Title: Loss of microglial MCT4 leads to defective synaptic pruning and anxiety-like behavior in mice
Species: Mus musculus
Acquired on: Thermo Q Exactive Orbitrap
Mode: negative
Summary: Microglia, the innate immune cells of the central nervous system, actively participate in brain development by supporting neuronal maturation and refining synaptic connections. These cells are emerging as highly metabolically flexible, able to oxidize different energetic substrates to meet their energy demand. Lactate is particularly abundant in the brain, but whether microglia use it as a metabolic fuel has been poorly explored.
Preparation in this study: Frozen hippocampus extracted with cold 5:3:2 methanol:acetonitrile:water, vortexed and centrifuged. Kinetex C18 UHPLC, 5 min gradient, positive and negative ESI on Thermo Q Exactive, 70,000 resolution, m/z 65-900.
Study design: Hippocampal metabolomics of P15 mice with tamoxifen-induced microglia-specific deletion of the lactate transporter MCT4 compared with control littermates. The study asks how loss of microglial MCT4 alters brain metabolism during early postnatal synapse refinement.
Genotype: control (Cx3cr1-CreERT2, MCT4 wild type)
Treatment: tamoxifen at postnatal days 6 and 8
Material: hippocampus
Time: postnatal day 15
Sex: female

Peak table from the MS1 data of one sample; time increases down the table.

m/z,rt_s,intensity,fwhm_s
158.897,268,3.1e3,5
193.910,268,2.9e3,6
198.953,268,3.5e3,4
158.992,268,3.4e3,6
233.154,268,3.3e3,5
116.923,269,8.5e3,9
161.889,269,6.9e3,5
258.867,269,4.7e3,19
266.862,269,3.6e3,16
230.955,269,3.2e3,11
256.865,269,9.3e3,23
272.860,269,7.1e3,32
254.864,269,6.9e3,17
269.861,269,6.3e3,13
270.859,269,4.9e3,14
172.949,269,3.6e3,9
189.888,269,3.4e3,8
172.141,269,2.9e3,5
74.023,270,9.5e4,24
100.998,270,5.1e4,5
80.000,270,4.5e3,6
116.078,270,3.4e3,9
116.923,271,1.0e4,19
162.888,271,9.3e3,10
129.018,271,5.1e3,19
136.039,271,4.2e3,34
159.066,271,3.8e3,20
177.902,271,3.3e3,4
75.007,271,9.8e4,21
95.979,271,9.1e4,23
86.023,271,8.8e4,33
116.923,271,7.6e3,10
116.932,272,6.7e3,38
114.055,272,3.1e3,10
130.956,272,2.9e3,5
210.900,272,2.9e3,10
115.002,273,5.2e3,9
171.066,273,3.4e3,29
315.848,273,3.1e3,9
91.029,273,8.4e4,2
253.865,273,5.9e3,25
144.029,273,3.6e3,13
114.037,273,3.5e3,8
116.971,273,3.4e3,21
161.889,274,6.6e3,7
154.011,274,4.0e3,14
180.077,274,3.7e3,8
126.904,274,3.4e3,17
264.854,274,3.0e3,7
194.056,274,2.9e3,8
194.914,274,6.3e3,19
96.044,274,3.5e3,13
173.045,274,3.0e3,4
91.029,275,7.9e4,4
137.054,275,3.8e3,25
151.061,275,3.7e3,8
129.004,275,3.0e3,5
114.055,275,2.9e3,11
158.943,276,3.5e3,8
161.889,278,4.9e3,14
142.024,278,3.9e3,31
266.862,278,3.4e3,17
233.924,278,3.4e3,7
191.056,278,3.0e3,5
92.024,279,7.6e4,6
178.876,279,3.0e3,5
167.982,280,2.9e3,14
168.041,280,4.3e3,25
91.029,281,8.0e4,4
82.028,281,7.7e4,10
115.002,281,4.8e3,4
162.018,281,3.7e3,6
159.101,283,3.7e3,16
208.108,283,3.2e3,10
128.070,284,3.5e3,8
91.029,285,7.8e4,8
92.024,285,7.6e4,18
115.002,285,4.8e3,6
165.040,285,3.6e3,9
205.072,285,3.3e3,5
95.983,285,3.2e3,11
233.154,285,3.1e3,14
146.071,285,3.1e3,5
116.923,285,6.8e3,19
188.887,286,3.5e3,4
130.956,286,3.1e3,11
140.070,287,3.5e3,5
145.061,287,3.3e3,21
149.059,287,3.3e3,16
206.897,287,3.0e3,6
130.058,287,3.8e3,14
228.063,287,3.4e3,9
286.911,288,3.8e3,13
193.910,288,3.5e3,8
162.018,288,3.0e3,11
108.027,288,2.9e3,6
94.984,289,3.4e3,6
241.217,289,3.1e3,8
76.968,290,8.0e4,4
83.049,290,3.1e3,17
97.028,290,3.0e3,26
84.989,291,9.9e4,5
95.979,291,8.4e4,4
91.029,291,7.0e4,3
277.874,293,3.7e3,6
100.998,294,5.4e4,6
99.990,294,9.5e3,12
351.860,294,3.0e3,6
91.029,297,7.1e4,4
184.874,299,3.6e3,8
